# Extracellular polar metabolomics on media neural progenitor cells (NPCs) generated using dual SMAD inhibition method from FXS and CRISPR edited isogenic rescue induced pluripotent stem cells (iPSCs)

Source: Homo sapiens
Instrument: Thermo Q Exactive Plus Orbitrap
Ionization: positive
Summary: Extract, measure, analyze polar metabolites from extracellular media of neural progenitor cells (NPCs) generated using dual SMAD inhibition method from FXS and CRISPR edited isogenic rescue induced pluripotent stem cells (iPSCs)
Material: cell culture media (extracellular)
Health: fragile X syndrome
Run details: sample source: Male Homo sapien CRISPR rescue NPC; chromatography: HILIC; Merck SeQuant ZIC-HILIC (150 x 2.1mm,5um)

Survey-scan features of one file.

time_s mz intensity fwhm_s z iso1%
375 142.122 7.1e4 7 - -
375 253.147 7.0e4 11 - -
375 149.082 5.2e4 9 - -
377 232.154 4.0e5 16 - -
377 283.122 3.5e5 273 - -
377 195.122 2.4e5 110 - -
377 129.066 1.3e5 37 - -
377 202.107 1.2e5 69 - -
377 199.086 1.1e5 33 - -
377 163.108 9.8e4 33 - -
377 220.040 9.3e4 19 - -
377 261.180 7.5e4 13 - -
377 163.144 6.7e4 23 - -
377 200.091 5.9e4 11 - -
378 148.097 4.8e5 109 - -
378 190.144 3.4e5 17 - -
378 155.118 3.1e5 97 - -
378 155.154 2.8e5 30 - -
378 150.077 2.5e5 37 - -
378 187.108 2.3e5 204 - -
378 143.118 1.8e5 64 - -
378 183.160 8.3e4 10 - -
378 189.113 7.5e4 20 - -
378 89.071 7.2e4 9 - -
379 118.081 2.7e5 27 - -
379 134.081 1.7e5 37 - -
379 178.107 1.4e5 17 - -
379 261.144 1.1e5 26 - -
379 190.126 8.6e4 41 - -
379 232.118 7.8e4 23 - -
379 239.248 6.5e4 13 - -
379 146.137 6.0e4 13 - -
381 137.082 1.2e5 71 - -
381 228.123 6.4e4 16 - -
382 208.144 2.4e5 99 - -
382 174.038 1.7e5 17 - -
382 284.125 5.2e4 9 - -
384 198.123 5.3e5 17 - -
384 73.077 3.8e5 31 - -
384 195.106 2.1e5 33 - -
384 170.092 1.7e5 20 - -
384 143.154 1.6e5 99 - -
384 101.071 1.5e5 34 - -
384 158.988 1.3e5 10 - -
384 180.113 1.2e5 83 - -
384 184.108 1.2e5 46 - -
384 159.076 1.1e5 126 - -
384 246.181 1.1e5 11 - -
384 449.312 1.0e5 60 - -
384 170.096 9.2e4 31 - -
384 221.074 8.5e4 19 - -
384 249.144 8.2e4 29 - -
384 196.144 8.0e4 13 - -
384 122.031 7.8e4 7 - -
384 292.186 7.2e4 16 - -
385 107.061 5.3e5 43 - -
385 77.042 4.1e5 10 - -
385 127.050 3.7e5 16 - -
385 432.092 3.2e5 17 - -
385 89.108 2.6e5 46 - -
385 354.078 2.5e5 16 - -
385 125.107 2.0e5 69 - -
385 126.074 1.9e5 96 - -
385 320.143 1.4e5 13 - -
385 112.100 1.3e5 16 - -
385 212.105 1.2e5 29 - -
385 140.070 1.2e5 77 - -
385 196.097 1.1e5 21 - -
385 236.081 1.0e5 11 - -
385 188.092 9.8e4 50 - -
385 219.079 8.1e4 11 - -
385 200.139 7.2e4 21 - -
385 270.109 7.1e4 11 - -
385 82.066 5.6e4 19 - -
387 144.113 4.2e5 70 - -
387 298.161 3.0e5 11 - -
387 196.064 1.9e5 16 - -
387 314.138 1.8e5 10 - -
387 73.078 1.6e5 13 - -
387 222.116 1.5e5 11 - -
387 221.092 9.7e4 23 - -
387 278.123 9.3e4 16 - -
387 215.094 8.6e4 13 - -
387 166.064 7.9e4 27 - -
387 260.113 7.8e4 10 - -
387 204.179 7.0e4 21 - -
388 119.084 3.6e5 16 - -
388 80.050 3.3e5 41 - -
388 222.108 2.9e5 16 - -
388 374.213 2.0e5 10 - -
388 356.184 1.1e5 9 - -
388 103.123 9.5e4 17 - -
388 278.247 9.0e4 39 - -
388 351.143 8.9e4 11 - -
388 213.159 8.7e4 44 - -
389 72.084 1.8e5 10 - -
389 118.093 1.7e5 13 - -
389 182.190 1.5e5 44 - -
389 162.076 1.2e5 50 - -
389 150.102 1.1e5 44 - -
389 118.128 1.0e5 16 - -
389 150.112 1.0e5 24 - -
389 190.097 9.5e4 24 - -
389 72.075 9.4e4 13 - -
389 106.100 7.5e4 26 - -
389 147.092 5.6e4 17 - -
391 223.074 3.5e5 16 - -
391 162.050 3.5e5 17 - -
391 226.107 3.2e5 16 - -
391 339.373 1.9e5 80 - -
391 238.086 1.5e5 14 - -
391 212.084 1.3e5 39 - -
391 182.117 1.3e5 16 - -
391 193.133 1.3e5 121 - -
391 333.168 1.2e5 19 - -
391 182.085 1.0e5 9 - -
391 112.076 9.9e4 39 - -
391 281.116 8.3e4 24 - -
391 171.076 8.3e4 41 - -
392 118.090 5.2e5 14 1 17
392 160.108 2.8e5 14 - -
392 212.105 1.0e5 9 - -
392 72.045 7.2e4 10 - -
392 228.134 7.1e4 20 - -
394 130.086 4.2e5 34 - -
394 316.190 1.7e5 53 - -
394 142.050 1.3e5 10 - -
394 248.233 8.7e4 17 - -
394 185.165 8.0e4 23 - -
395 198.079 3.0e5 47 - -
395 116.056 1.8e5 13 - -
395 131.082 1.5e5 20 - -
395 127.058 1.4e5 43 - -
395 293.170 1.3e5 14 - -
395 208.108 8.9e4 27 - -
395 146.129 8.5e4 11 - -
395 178.098 7.7e4 11 - -
397 175.119 1.3e5 50 - -
397 189.160 1.3e5 69 - -
397 365.157 1.1e5 39 - -
397 96.064 7.3e4 47 - -
398 116.058 4.6e5 4 - -
398 91.055 4.3e5 13 - -
398 124.041 2.1e5 23 - -
398 160.097 1.5e5 64 - -
398 388.253 1.3e5 37 - -
398 142.106 1.3e5 90 - -
398 222.123 1.2e5 54 - -
398 210.112 1.1e5 40 - -
398 169.133 1.0e5 54 - -
398 207.017 7.3e4 27 - -
398 192.138 7.2e4 49 - -
399 158.129 3.8e5 64 - -
399 140.068 3.6e5 19 - -
399 116.062 3.6e5 10 - -
399 197.128 3.4e5 34 - -
399 160.034 2.9e5 17 - -
399 209.068 2.0e5 20 - -
399 232.040 1.8e5 11 - -
399 168.113 1.8e5 59 - -
399 121.076 1.8e5 56 - -
399 212.118 1.5e5 56 - -
399 283.132 1.5e5 13 - -
399 453.209 1.4e5 61 - -
399 194.092 1.4e5 93 - -
399 175.144 1.3e5 77 - -
399 161.128 1.3e5 60 - -
399 94.065 1.3e5 90 - -
399 283.175 1.2e5 46 - -
399 239.112 1.0e5 7 - -
399 432.280 1.0e5 53 - -
399 409.183 8.9e4 44 - -
399 321.130 8.5e4 34 - -
399 147.055 7.4e4 17 - -
401 180.102 5.2e5 24 - -
401 251.054 3.0e5 27 - -
401 84.081 2.9e5 47 - -
401 368.166 2.4e5 10 - -
401 182.092 2.3e5 23 - -
401 174.128 1.6e5 94 - -
401 294.129 1.1e5 7 - -
401 172.144 6.6e4 13 - -
402 327.158 2.4e5 16 - -
404 194.048 3.5e5 14 - -
404 138.053 2.9e5 14 - -
404 434.176 2.6e5 9 - -
404 98.060 2.5e5 19 - -
404 79.042 2.2e5 17 - -
404 456.158 1.2e5 7 - -
404 450.155 1.1e5 6 - -
404 184.085 1.1e5 14 - -
404 445.164 1.0e5 17 - -
404 190.126 9.4e4 16 - -
404 322.197 8.4e4 13 - -
404 103.123 8.3e4 46 - -
405 116.030 3.5e5 17 - -
405 140.082 2.1e5 90 - -
405 198.089 2.0e5 14 - -
405 183.079 1.7e5 20 - -
405 220.093 1.7e5 14 - -
405 125.082 1.6e5 81 - -
405 71.063 1.2e5 11 - -
405 279.159 1.1e5 51 - -
405 213.094 1.0e5 64 - -
405 140.126 1.0e5 67 - -
405 71.061 1.0e5 53 - -
405 288.191 9.2e4 10 - -
405 261.054 9.1e4 11 - -
405 112.095 8.8e4 39 - -
405 114.078 7.7e4 23 - -
405 106.053 6.6e4 11 - -
407 116.077 4.5e5 11 - -
407 225.144 1.7e5 47 - -
407 332.331 1.5e5 19 - -
407 264.191 1.3e5 59 - -
407 212.084 1.1e5 20 - -
407 150.091 1.0e5 34 - -
407 87.056 8.2e4 23 - -
407 268.111 7.8e4 11 - -
408 116.059 4.7e5 16 - -
408 150.077 2.2e5 30 - -
408 261.030 1.8e5 54 - -
408 118.090 1.6e5 20 - -
408 126.091 1.5e5 36 - -
408 216.123 1.2e5 27 - -
408 278.247 1.1e5 23 - -
408 208.096 1.1e5 27 - -
408 300.201 1.1e5 92 - -
408 204.063 1.0e5 9 - -
408 178.086 9.9e4 30 - -
408 344.133 8.5e4 14 - -
408 196.144 7.2e4 13 - -
408 261.121 7.1e4 6 - -
409 226.045 5.2e5 19 - -
409 255.155 2.5e5 43 - -
409 198.112 2.3e5 24 - -
409 117.078 2.0e5 11 - -
409 111.044 1.8e5 30 - -
409 268.186 1.7e5 17 - -
409 156.149 1.4e5 54 - -
409 252.191 1.3e5 37 - -
409 283.175 1.2e5 44 - -
409 219.097 1.1e5 7 - -
409 223.108 1.1e5 51 - -
409 158.092 9.6e4 7 - -
409 103.055 9.5e4 16 - -
409 541.262 8.1e4 16 - -
409 206.081 8.0e4 21 - -
409 188.071 6.1e4 14 - -
409 72.045 6.1e4 10 - -
411 252.048 3.4e5 36 - -
411 182.165 2.0e5 49 - -
411 182.075 2.0e5 13 - -
411 280.186 1.4e5 26 - -
411 118.134 1.2e5 66 - -
411 260.058 1.2e5 13 - -
411 133.133 8.5e4 17 - -
411 177.139 5.7e4 14 - -
412 146.154 2.7e5 14 - -
412 155.081 2.3e5 21 - -
412 290.102 1.5e5 17 - -
412 239.160 1.3e5 54 - -
412 164.070 1.3e5 21 - -
412 128.143 1.2e5 16 - -
412 190.122 1.1e5 20 - -
412 207.112 7.2e4 7 - -
414 121.065 4.9e5 17 1 15
414 228.101 3.2e5 17 - -
414 191.186 1.9e5 37 - -
414 208.133 1.3e5 87 - -
414 244.097 1.1e5 19 - -
414 153.121 8.8e4 16 - -
414 210.112 8.3e4 43 - -
414 164.128 7.2e4 13 - -
414 260.091 6.1e4 9 - -
415 114.103 5.1e5 79 - -
415 98.072 4.0e5 89 - -
415 113.071 3.7e5 97 - -
415 143.081 3.7e5 21 - -
415 246.112 3.2e5 19 - -
415 142.097 2.8e5 84 - -
415 130.123 2.8e5 47 - -
415 179.118 2.0e5 44 - -
415 149.128 1.5e5 89 - -
415 286.103 1.3e5 23 - -
415 138.091 1.2e5 33 - -
415 144.138 1.2e5 79 - -
415 147.092 8.4e4 26 - -
415 215.139 7.8e4 10 - -
415 83.050 7.1e4 16 - -
415 188.139 7.1e4 19 - -
417 146.165 5.1e5 83 - -
417 106.106 3.6e5 34 - -
417 118.082 2.0e5 30 - -
417 200.058 1.1e5 26 - -
417 277.082 9.8e4 11 - -
418 169.097 2.7e5 99 - -
418 255.100 2.3e5 14 - -
418 133.097 2.1e5 121 - -
418 192.113 2.1e5 92 - -
418 360.179 1.8e5 13 - -
418 132.149 1.6e5 79 - -
418 184.144 1.4e5 57 - -
418 148.087 1.0e5 56 - -
418 171.084 6.2e4 14 - -
419 97.076 5.2e5 106 - -
419 139.018 5.2e5 81 - -
419 179.154 4.4e5 21 - -
419 85.076 4.0e5 56 - -
419 170.129 2.7e5 73 - -
419 182.129 2.5e5 24 - -
419 154.097 1.8e5 64 - -
419 135.092 1.7e5 66 - -
419 193.154 1.5e5 86 - -
419 119.118 1.4e5 87 - -
419 112.095 1.1e5 42 - -
419 297.159 1.1e5 17 - -
419 187.144 1.0e5 11 - -
419 333.168 1.0e5 11 - -
419 127.058 1.0e5 46 - -
419 200.139 9.9e4 40 - -
419 234.133 9.5e4 29 - -
419 163.144 9.3e4 41 - -
419 178.097 9.2e4 14 - -
419 192.138 7.9e4 53 - -
419 134.060 7.9e4 17 - -
419 96.064 7.3e4 33 - -
419 171.076 6.9e4 13 - -
419 251.096 6.4e4 10 - -
421 99.092 2.7e5 43 - -
421 242.284 2.4e5 49 - -
421 162.097 2.0e5 16 - -
421 230.140 1.9e5 103 - -
421 166.134 1.7e5 66 - -
421 265.111 1.7e5 33 - -
421 120.102 1.6e5 53 - -
421 122.078 1.5e5 6 - -
421 247.106 1.4e5 54 - -
421 237.196 1.4e5 34 - -
421 122.096 1.2e5 31 - -
421 123.078 1.1e5 9 - -
421 476.306 9.6e4 9 - -
421 202.155 8.5e4 34 - -
421 122.060 6.8e4 19 - -
421 249.144 5.8e4 9 - -
422 162.132 3.7e5 13 - -
422 125.038 2.6e5 82 - -
422 168.078 2.4e5 16 - -
422 128.953 1.8e5 17 - -
422 82.014 1.4e5 57 - -
422 186.196 1.0e5 41 - -
422 123.087 8.5e4 13 - -
422 103.087 7.9e4 19 - -
422 213.087 6.8e4 11 - -
422 170.096 6.0e4 52 - -
424 97.992 3.5e5 83 - -
424 87.044 3.0e5 17 - -
424 76.076 2.0e5 57 - -
424 105.122 1.6e5 36 - -
424 105.074 1.5e5 19 - -
424 124.044 9.5e4 41 - -
424 88.095 9.3e4 60 - -
424 236.139 9.3e4 37 - -
424 239.248 9.2e4 40 - -
424 158.165 9.0e4 34 - -
424 176.139 8.1e4 27 - -
424 147.076 8.0e4 11 - -
424 116.126 6.7e4 36 - -
425 200.068 4.2e5 17 - -
425 167.154 3.1e5 66 - -
425 222.112 1.5e5 59 - -
425 228.232 1.3e5 33 - -
425 158.117 1.1e5 83 - -
425 174.103 1.1e5 10 - -
425 321.130 9.4e4 27 - -
425 185.165 9.1e4 43 - -
425 179.081 9.1e4 63 - -
425 277.089 8.4e4 11 - -
425 279.191 8.3e4 10 - -
425 201.160 7.6e4 10 - -
425 224.139 7.3e4 16 - -
427 224.113 1.1e5 21 - -
428 163.086 1.5e5 92 - -
428 183.160 1.1e5 59 - -
428 147.149 9.1e4 30 - -
428 186.160 9.0e4 27 - -
428 156.991 8.3e4 29 - -
428 79.022 7.8e4 19 - -
428 196.144 6.8e4 20 - -
428 130.097 6.7e4 31 - -
428 248.169 6.2e4 21 - -
429 103.039 3.7e5 13 - -
429 162.123 3.2e5 13 - -
429 162.091 3.0e5 7 - -
429 162.047 2.7e5 10 - -
429 210.124 1.7e5 63 - -
429 294.202 1.7e5 41 - -
429 175.086 1.1e5 87 - -
429 175.108 8.9e4 29 - -
431 162.129 2.7e5 16 - -
